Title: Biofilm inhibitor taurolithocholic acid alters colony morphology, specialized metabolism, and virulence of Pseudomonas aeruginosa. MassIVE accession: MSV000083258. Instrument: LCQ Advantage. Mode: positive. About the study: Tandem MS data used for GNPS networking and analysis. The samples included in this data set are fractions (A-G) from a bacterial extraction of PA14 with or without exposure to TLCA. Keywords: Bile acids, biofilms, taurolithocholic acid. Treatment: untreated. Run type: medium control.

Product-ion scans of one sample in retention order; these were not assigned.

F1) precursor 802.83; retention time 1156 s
1. 718.72 <85>
2. 770.85 <88>
3. 777.29 <87>
4. 785.46 <28>
5. 787.82 <45>
6. 802.99 <100>

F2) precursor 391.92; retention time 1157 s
1. 112.50 <3>
2. 148.20 <1>
3. 148.89 <100>
4. 150.02 <5>
5. 162.89 <2>
6. 165.89 <3>
7. 166.66 <45>
8. 180.63 <4>
9. 258.26 <2>
10. 260.31 <36>
11. 277.62 <1>
12. 278.64 <100>
13. 279.74 <3>

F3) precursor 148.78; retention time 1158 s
1. 104.44 <3>
2. 116.56 <100>
3. 129.87 <6>
4. 130.89 <2>
5. 133.24 <3>
6. 134.35 <33>
7. 145.02 <2>
8. 146.53 <1>
9. 148.87 <24>

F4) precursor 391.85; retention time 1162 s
1. 112.60 <6>
2. 148.87 <100>
3. 149.92 <4>
4. 162.95 <3>
5. 166.63 <50>
6. 167.66 <1>
7. 180.60 <4>
8. 257.37 <1>
9. 259.25 <4>
10. 260.38 <29>
11. 277.74 <4>
12. 278.65 <80>
13. 279.63 <2>

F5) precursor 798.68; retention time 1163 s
1. 544.52 <14>
2. 591.93 <6>
3. 601.06 <4>
4. 614.99 <9>
5. 624.47 <10>
6. 700.03 <19>
7. 703.20 <7>
8. 731.16 <14>
9. 784.57 <9>
10. 798.91 <100>

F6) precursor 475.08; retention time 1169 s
1. 250.55 <5>
2. 316.94 <16>
3. 334.47 <86>
4. 346.66 <3>
5. 348.65 <29>
6. 350.30 <10>
7. 351.56 <9>
8. 352.35 <73>
9. 362.77 <62>
10. 365.05 <13>
11. 366.27 <69>
12. 369.50 <5>
13. 370.27 <10>
14. 377.99 <7>
15. 378.91 <4>
16. 380.19 <100>
17. 392.88 <6>
18. 394.31 <86>
19. 411.93 <6>
20. 427.25 <4>
21. 446.54 <4>
22. 474.89 <76>

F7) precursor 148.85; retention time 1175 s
1. 72.75 <9>
2. 84.68 <1>
3. 116.54 <100>
4. 129.56 <1>
5. 133.61 <1>
6. 134.46 <24>
7. 148.73 <29>

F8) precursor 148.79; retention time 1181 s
1. 73.03 <2>
2. 87.76 <2>
3. 116.54 <100>
4. 120.78 <1>
5. 129.56 <4>
6. 130.81 <3>
7. 132.10 <1>
8. 133.42 <3>
9. 134.44 <24>
10. 148.84 <21>

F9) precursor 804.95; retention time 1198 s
1. 369.65 <1>
2. 375.07 <2>
3. 412.17 <4>
4. 412.98 <100>
5. 414.00 <98>
6. 461.10 <1>
7. 650.68 <1>
8. 658.90 <3>
9. 729.39 <2>
10. 735.84 <1>
11. 755.07 <1>
12. 757.23 <2>
13. 787.22 <1>
14. 805.19 <6>

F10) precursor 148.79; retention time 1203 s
1. 72.71 <2>
2. 105.85 <1>
3. 111.86 <3>
4. 112.71 <2>
5. 113.74 <1>
6. 115.60 <4>
7. 116.52 <100>
8. 120.79 <3>
9. 130.65 <3>
10. 134.48 <26>
11. 147.24 <2>
12. 148.75 <25>

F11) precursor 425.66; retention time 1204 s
1. 249.61 <18>
2. 289.70 <26>
3. 313.00 <100>
4. 350.41 <53>
5. 381.21 <79>
6. 411.18 <65>

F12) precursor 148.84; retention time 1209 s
1. 72.74 <2>
2. 80.46 <3>
3. 104.86 <2>
4. 115.82 <16>
5. 116.57 <100>
6. 120.97 <2>
7. 129.93 <2>
8. 130.97 <1>
9. 133.74 <3>
10. 134.42 <26>
11. 144.69 <2>
12. 148.62 <30>

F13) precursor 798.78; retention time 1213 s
1. 426.40 <14>
2. 443.22 <35>
3. 546.54 <12>
4. 603.46 <14>
5. 709.42 <43>
6. 767.13 <23>
7. 788.15 <7>
8. 798.88 <100>

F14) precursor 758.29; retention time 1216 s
1. 280.89 <25>
2. 297.69 <50>
3. 298.46 <82>
4. 312.53 <100>
5. 369.09 <9>
6. 428.71 <55>
7. 459.57 <15>
8. 502.69 <94>
9. 510.53 <11>
10. 614.61 <13>
11. 625.55 <14>
12. 644.22 <9>
13. 646.16 <12>
14. 649.71 <17>
15. 659.20 <21>
16. 667.99 <14>
17. 695.18 <13>
18. 713.57 <62>
19. 735.56 <10>
20. 743.08 <14>
21. 752.76 <16>
22. 758.22 <52>

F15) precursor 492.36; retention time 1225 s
1. 178.59 <13>
2. 266.59 <24>
3. 268.58 <19>
4. 285.98 <17>
5. 299.86 <23>
6. 334.58 <29>
7. 351.83 <16>
8. 354.46 <14>
9. 366.34 <29>
10. 378.57 <45>
11. 379.82 <100>
12. 396.91 <55>
13. 398.14 <20>
14. 410.07 <13>
15. 410.85 <18>
16. 411.60 <24>
17. 412.45 <23>
18. 414.80 <18>
19. 418.44 <17>
20. 424.13 <24>
21. 448.36 <15>
22. 474.08 <30>

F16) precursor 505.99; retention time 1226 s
1. 176.43 <30>
2. 263.54 <32>
3. 280.39 <29>
4. 305.69 <100>
5. 326.38 <26>
6. 332.68 <100>
7. 357.51 <51>
8. 362.10 <22>
9. 363.58 <30>
10. 392.72 <20>
11. 406.21 <16>
12. 427.17 <14>
13. 445.07 <60>
14. 446.01 <26>
15. 447.10 <79>
16. 459.32 <16>
17. 462.23 <73>
18. 463.87 <38>
19. 466.61 <42>
20. 468.74 <42>
21. 487.38 <20>
22. 506.19 <68>

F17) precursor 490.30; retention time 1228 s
1. 244.78 <7>
2. 266.52 <54>
3. 280.43 <6>
4. 296.69 <9>
5. 309.96 <6>
6. 314.09 <3>
7. 328.73 <8>
8. 332.11 <7>
9. 345.83 <5>
10. 361.65 <3>
11. 362.96 <16>
12. 377.77 <13>
13. 378.76 <100>
14. 381.78 <12>
15. 385.49 <10>
16. 401.60 <4>
17. 409.41 <23>
18. 410.36 <18>
19. 426.15 <3>
20. 444.48 <2>
21. 450.43 <5>
22. 490.11 <5>

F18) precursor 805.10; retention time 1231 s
1. 380.50 <6>
2. 412.46 <7>
3. 413.07 <100>
4. 414.06 <76>
5. 414.97 <1>
6. 609.97 <1>
7. 657.45 <2>
8. 672.95 <5>
9. 675.63 <4>
10. 691.86 <1>
11. 699.98 <3>
12. 704.93 <2>
13. 770.92 <1>
14. 776.65 <7>
15. 777.79 <4>
16. 785.96 <16>
17. 786.89 <4>
18. 805.07 <25>

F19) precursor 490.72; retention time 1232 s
1. 149.08 <4>
2. 243.90 <3>
3. 266.62 <72>
4. 278.54 <6>
5. 280.68 <5>
6. 329.66 <3>
7. 349.59 <5>
8. 350.34 <6>
9. 362.56 <10>
10. 378.62 <100>
11. 380.07 <10>
12. 394.19 <4>
13. 405.89 <4>
14. 408.02 <5>
15. 409.78 <14>
16. 410.40 <15>
17. 418.59 <6>
18. 431.71 <6>
19. 442.32 <7>
20. 451.20 <3>
21. 462.18 <20>
22. 472.63 <11>

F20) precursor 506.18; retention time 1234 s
1. 258.65 <15>
2. 267.58 <35>
3. 280.76 <23>
4. 281.70 <24>
5. 286.14 <18>
6. 303.65 <37>
7. 344.93 <5>
8. 348.66 <21>
9. 376.29 <7>
10. 406.52 <32>
11. 410.30 <14>
12. 414.21 <9>
13. 416.66 <37>
14. 460.43 <96>
15. 464.16 <14>
16. 470.36 <8>
17. 477.21 <45>
18. 479.81 <19>
19. 488.94 <10>
20. 491.60 <8>
21. 505.89 <100>

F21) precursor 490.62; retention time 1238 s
1. 228.98 <6>
2. 248.70 <16>
3. 262.48 <12>
4. 265.53 <16>
5. 266.65 <59>
6. 297.68 <9>
7. 298.46 <13>
8. 350.43 <7>
9. 356.64 <8>
10. 377.81 <7>
11. 378.73 <100>
12. 382.50 <8>
13. 386.13 <12>
14. 407.42 <5>
15. 409.83 <59>
16. 410.49 <6>
17. 418.74 <11>
18. 425.66 <16>
19. 433.03 <11>
20. 433.74 <11>
21. 462.55 <11>
22. 490.95 <19>

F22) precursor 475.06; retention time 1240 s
1. 316.85 <22>
2. 333.98 <13>
3. 334.59 <62>
4. 348.56 <47>
5. 349.70 <5>
6. 350.60 <14>
7. 351.49 <21>
8. 352.32 <100>
9. 362.70 <62>
10. 363.71 <6>
11. 364.87 <7>
12. 365.92 <68>
13. 366.57 <41>
14. 369.24 <6>
15. 378.01 <5>
16. 378.88 <10>
17. 379.82 <56>
18. 380.46 <68>
19. 394.32 <84>
20. 397.04 <6>
21. 442.73 <6>
22. 474.91 <51>

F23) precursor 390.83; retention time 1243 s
1. 112.51 <3>
2. 148.88 <100>
3. 162.80 <3>
4. 166.65 <53>
5. 180.62 <3>
6. 260.19 <19>
7. 260.92 <2>
8. 277.76 <2>
9. 278.63 <79>

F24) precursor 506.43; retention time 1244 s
1. 286.09 <34>
2. 309.04 <34>
3. 310.66 <47>
4. 312.66 <23>
5. 317.42 <6>
6. 350.31 <19>
7. 375.57 <12>
8. 396.60 <36>
9. 426.14 <17>
10. 442.95 <32>
11. 447.36 <100>
12. 475.25 <31>
13. 478.09 <30>
14. 479.06 <12>
15. 491.24 <90>
16. 497.78 <38>
17. 506.77 <60>

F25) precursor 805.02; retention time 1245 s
1. 301.20 <4>
2. 390.50 <1>
3. 410.76 <2>
4. 412.94 <95>
5. 413.98 <100>
6. 453.61 <1>
7. 490.72 <5>
8. 510.51 <3>
9. 547.84 <8>
10. 595.00 <5>
11. 613.03 <1>
12. 618.10 <2>
13. 672.54 <2>
14. 682.55 <2>
15. 716.11 <4>
16. 744.66 <2>
17. 757.53 <11>
18. 759.15 <2>
19. 805.22 <3>

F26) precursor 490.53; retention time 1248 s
1. 264.87 <19>
2. 266.55 <100>
3. 280.49 <8>
4. 297.49 <17>
5. 350.23 <17>
6. 353.36 <6>
7. 363.07 <14>
8. 363.95 <6>
9. 364.60 <9>
10. 368.80 <12>
11. 370.53 <15>
12. 378.20 <36>
13. 378.83 <85>
14. 387.62 <8>
15. 395.44 <7>
16. 407.15 <10>
17. 408.80 <13>
18. 409.71 <51>
19. 433.26 <11>
20. 460.76 <10>
21. 462.27 <11>
22. 490.27 <20>

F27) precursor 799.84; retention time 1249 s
1. 501.53 <19>
2. 589.68 <28>
3. 638.82 <58>
4. 703.60 <100>
5. 725.64 <41>
6. 750.24 <97>
7. 770.41 <21>
8. 780.66 <11>
9. 790.17 <21>
10. 800.00 <39>

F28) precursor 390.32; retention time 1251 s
1. 109.59 <3>
2. 111.79 <4>
3. 112.68 <5>
4. 148.87 <100>
5. 149.51 <5>
6. 161.02 <2>
7. 166.04 <3>
8. 166.67 <42>
9. 180.60 <3>
10. 226.60 <1>
11. 248.92 <2>
12. 256.70 <2>
13. 259.83 <2>
14. 260.48 <22>
15. 277.34 <2>
16. 278.61 <64>
17. 280.00 <4>
18. 343.64 <5>
19. 358.95 <2>
20. 373.22 <5>

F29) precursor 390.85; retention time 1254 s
1. 112.56 <4>
2. 148.85 <100>
3. 162.93 <5>
4. 165.55 <1>
5. 166.63 <57>
6. 180.49 <4>
7. 259.18 <3>
8. 260.29 <22>
9. 278.61 <74>

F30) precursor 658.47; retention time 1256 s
1. 378.78 <29>
2. 475.19 <41>
3. 546.97 <87>
4. 576.28 <100>
5. 594.22 <64>
6. 613.14 <24>
7. 631.67 <16>
8. 637.81 <17>
9. 641.15 <41>
10. 658.36 <96>
